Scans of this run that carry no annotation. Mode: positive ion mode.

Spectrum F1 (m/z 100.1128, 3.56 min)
MZ: 53.042 55.058 83.088 100.115
int: 3.76 100.00 74.46 70.65

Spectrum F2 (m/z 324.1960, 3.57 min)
MZ: 57.074 84.079 88.111 100.115 115.077 127.087 139.009 149.019 155.082 180.071 180.113 181.062 195.131 198.126 201.043 201.060 223.108 225.191 251.053 279.093 282.149 282.181 324.198
int: 5.15 4.69 2.40 7.68 7.32 1.92 2.01 2.08 2.12 6.87 9.16 14.59 2.38 9.60 24.18 7.25 24.19 7.68 10.81 63.09 5.73 22.91 100.00

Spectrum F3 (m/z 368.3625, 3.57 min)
MZ: 59.063 74.098 88.078 88.114 100.114 102.092 127.086 155.078 223.150 225.139 267.134 281.099 281.170 285.165 326.200 333.273 351.229 351.287 368.365
int: 100.00 4.28 4.67 18.10 13.07 8.17 6.31 6.20 5.58 19.60 12.20 4.17 4.17 10.50 10.11 6.82 6.99 6.99 77.78

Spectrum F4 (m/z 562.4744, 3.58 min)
MZ: 88.075 88.114 165.085 378.084 427.362 445.369 463.376 545.292 545.458
int: 14.35 36.51 15.72 11.89 56.90 57.17 36.20 21.43 100.00

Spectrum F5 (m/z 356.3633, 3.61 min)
MZ: 55.061 59.063 74.098 82.061 83.092 84.083 88.114 89.064 100.115 121.062 127.095 161.094 210.127 227.125 239.153 249.181 249.187 253.141 267.271 269.145 269.181 273.172 296.302 338.261 338.272 339.186 339.326 356.363
int: 9.27 100.00 4.03 5.66 10.68 7.17 9.53 4.42 32.59 12.03 5.28 17.85 4.53 25.22 7.25 19.73 4.93 12.43 7.66 7.69 5.13 10.33 16.14 14.37 11.49 5.76 18.70 78.81

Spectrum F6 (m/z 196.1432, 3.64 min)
MZ: 54.939 69.962 71.944 73.029 109.034 112.051 113.951 113.988 131.965 154.062 154.098 154.977 161.087 179.088 196.144
int: 4.17 12.38 11.74 4.26 3.36 25.73 100.00 6.70 5.36 5.79 24.48 99.17 3.06 4.52 51.95

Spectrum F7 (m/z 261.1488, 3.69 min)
MZ: 88.078 98.975 99.982 140.004 140.964 141.005 141.039 158.987 158.996 159.031 159.040 159.998 160.036 178.014 200.022 200.965 201.025 201.062 201.103 219.090 219.126 220.108 244.135
int: 17.97 100.00 52.32 70.99 19.89 32.28 21.32 15.09 15.09 17.90 9.05 18.16 30.07 9.58 13.54 6.79 30.54 66.17 3.39 7.08 24.56 3.55 14.96

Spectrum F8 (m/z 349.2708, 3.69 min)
MZ: 88.118 98.982 100.110 128.955 149.025 151.150 176.998 207.149 254.007 264.174 265.194 266.154 266.190 272.971 307.170 314.933 331.256 331.955 332.007 349.271
int: 2.36 1.50 0.50 1.71 1.23 0.62 1.34 6.51 1.60 6.54 2.46 1.64 1.64 1.66 8.81 2.68 3.66 3.53 2.75 100.00

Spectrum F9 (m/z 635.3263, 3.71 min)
MZ: 59.062 163.114 219.172 223.054 241.189 271.201 279.117 295.197 297.123 305.042 335.176 361.096 467.135 523.200 573.161 575.320 575.405 579.260 635.328
int: 0.97 1.91 3.34 1.84 1.08 1.06 1.56 1.10 2.31 1.68 1.96 3.62 8.46 14.18 1.03 0.77 1.54 18.44 100.00

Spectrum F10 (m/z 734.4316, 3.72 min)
MZ: 100.112 184.073 219.176 327.069 391.280 467.130 579.263 616.177 635.318 638.133 638.164 674.162 674.224 674.287 717.454 734.429
int: 7.06 1.86 2.90 1.93 1.51 0.99 3.67 26.81 17.82 1.16 1.16 1.19 8.26 1.19 1.63 100.00

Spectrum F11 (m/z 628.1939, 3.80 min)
MZ: 207.031 223.063 267.000 281.050 297.087 341.017 355.070 371.101 429.090 445.120 593.163 611.166 628.196
int: 6.00 23.13 16.09 17.66 6.43 15.78 81.79 100.00 12.94 23.12 7.08 4.07 65.72

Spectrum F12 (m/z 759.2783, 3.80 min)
MZ: 59.067 184.072 185.081 219.177 222.080 281.046 281.065 306.101 327.189 415.038 468.201 503.110 524.284 614.174 676.182 697.347 699.221 699.392 703.385 759.284
int: 6.60 60.89 9.03 18.31 10.24 3.45 1.92 8.01 4.97 4.20 8.92 12.33 3.14 6.81 3.57 5.44 9.08 21.19 9.11 100.00

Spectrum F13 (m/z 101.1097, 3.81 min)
MZ: 53.006 54.047 55.057 56.061 59.063 60.051 83.089 84.091 101.113
int: 1.01 1.02 19.85 28.34 26.42 3.35 2.50 32.86 100.00

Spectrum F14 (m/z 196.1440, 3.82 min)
MZ: 69.962 71.941 112.051 112.065 113.951 154.095 154.978 179.082 196.145
int: 20.35 4.83 15.42 3.29 100.00 20.65 93.70 4.16 38.11

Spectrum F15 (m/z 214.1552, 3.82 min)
MZ: 70.068 71.942 85.039 113.035 113.950 127.034 127.086 155.082 172.136 197.127 214.152
int: 3.67 3.72 21.39 46.17 11.71 4.95 24.38 37.18 5.76 82.86 100.00

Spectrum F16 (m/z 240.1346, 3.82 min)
MZ: 84.086 85.041 98.978 115.010 127.048 127.086 139.086 149.026 155.118 156.036 157.096 170.081 180.978 181.129 195.124 198.093 198.120 222.179 223.109 223.122 240.132
int: 4.80 21.34 1.74 2.49 2.62 52.05 1.72 3.55 2.17 3.63 2.19 2.28 2.35 4.70 5.69 9.83 7.37 2.60 6.95 3.48 100.00

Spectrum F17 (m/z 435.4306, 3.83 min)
MZ: 55.057 59.062 83.087 84.079 88.118 100.113 127.088 165.029 183.040 229.002 352.204 361.083 399.315 400.332 417.147 417.329 417.372 418.159 418.176 418.347 435.426
int: 5.01 7.26 11.08 3.71 5.07 87.33 6.09 5.20 12.79 30.36 41.80 5.13 8.09 5.40 11.03 2.76 69.75 45.56 8.28 5.52 100.00

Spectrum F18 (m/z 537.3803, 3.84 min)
MZ: 59.063 69.035 95.091 111.044 129.055 185.075 385.299 403.308 420.352 438.208 502.390 504.106 519.477 520.144 537.388
int: 13.02 4.90 5.75 4.66 10.05 6.02 97.75 100.00 3.02 6.17 13.21 13.23 6.72 3.36 57.62

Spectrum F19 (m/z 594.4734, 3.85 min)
MZ: 95.088 100.114 123.116 195.145 209.158 245.239 261.223 279.230 279.245 297.235 405.373 415.316 477.391 487.050 487.068 495.473 505.443 523.448 534.324 541.461 541.495 559.471 577.377 577.474 577.496
int: 5.76 11.08 3.28 3.09 6.40 4.62 4.77 52.69 9.51 8.91 14.12 3.01 25.11 4.89 7.33 6.57 4.98 15.20 3.41 37.55 5.15 100.00 27.49 41.45 16.48

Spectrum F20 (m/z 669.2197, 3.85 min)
MZ: 59.063 100.115 119.090 587.435 606.990 609.313 628.358 669.223
int: 16.20 1.81 2.30 2.19 1.48 0.74 1.51 100.00

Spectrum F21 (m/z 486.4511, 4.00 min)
MZ: 59.064 83.090 88.113 100.111 199.072 399.249 486.452
int: 7.09 10.52 62.52 46.35 6.51 43.81 100.00

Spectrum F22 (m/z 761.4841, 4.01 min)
MZ: 179.107 219.175 688.397 744.457 761.484
int: 3.89 86.33 3.52 11.16 100.00

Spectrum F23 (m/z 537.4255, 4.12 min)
MZ: 59.063 89.120 101.113 282.055 337.208 342.030 403.310 417.273 417.298 433.284 433.300 438.353 477.239 477.317 504.113 537.426
int: 18.40 0.74 0.61 0.57 1.93 0.57 0.61 3.05 2.50 1.13 1.41 1.99 0.89 6.01 0.92 100.00

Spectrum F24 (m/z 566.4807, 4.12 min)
MZ: 88.113 369.353 419.353 461.364 479.373
int: 26.65 100.00 6.55 6.87 26.05

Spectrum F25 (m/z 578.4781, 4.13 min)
MZ: 100.112 391.321 419.355 461.364 479.373 525.463 543.478 561.487 578.484
int: 5.36 4.78 12.94 8.54 70.70 8.07 26.12 100.00 93.85

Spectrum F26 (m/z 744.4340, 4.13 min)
MZ: 119.082 119.088 131.081 133.063 184.068 184.080 219.173 253.122 354.281 431.204 431.230 497.200 539.287 563.284 565.295 619.073 621.409 662.229 682.374 684.306 684.392 699.369 699.394 727.472 727.542 744.437
int: 0.77 4.05 0.56 0.56 2.50 1.25 0.72 1.55 0.92 1.46 4.44 2.54 3.78 5.53 1.93 2.02 3.65 2.51 1.27 0.85 1.28 14.33 0.72 1.32 2.19 100.00

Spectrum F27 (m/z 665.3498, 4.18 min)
MZ: 100.114 117.073 119.085 133.064 145.104 235.147 237.166 243.102 251.141 279.125 291.114 307.113 369.218 411.186 413.194 413.216 429.193 441.192 531.289 545.099 545.251 565.409 566.411 603.438 605.261 605.449 620.302 665.348
int: 1.59 1.31 15.64 13.66 1.57 4.07 20.14 2.11 2.75 7.86 1.73 4.14 1.67 12.23 1.47 1.47 4.40 5.17 5.34 1.35 6.48 2.87 2.99 3.08 2.85 2.14 6.01 100.00

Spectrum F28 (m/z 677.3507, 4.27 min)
MZ: 616.177 617.179 617.450 677.342
int: 8.17 100.00 3.52 29.39

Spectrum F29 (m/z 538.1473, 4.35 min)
MZ: 190.999 207.033 223.064 281.051 297.083 299.061 341.009 415.039 479.370 503.077 503.112 521.117 538.143
int: 3.31 38.92 87.16 100.00 12.38 14.03 4.12 5.76 4.17 5.98 8.30 35.79 57.96

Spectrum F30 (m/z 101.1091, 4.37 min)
MZ: 54.042 55.057 56.060 59.064 60.052 83.089 84.091 101.113
int: 3.68 13.76 30.98 20.07 2.47 6.07 33.08 100.00

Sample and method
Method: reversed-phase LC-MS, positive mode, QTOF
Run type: pooled QC
Data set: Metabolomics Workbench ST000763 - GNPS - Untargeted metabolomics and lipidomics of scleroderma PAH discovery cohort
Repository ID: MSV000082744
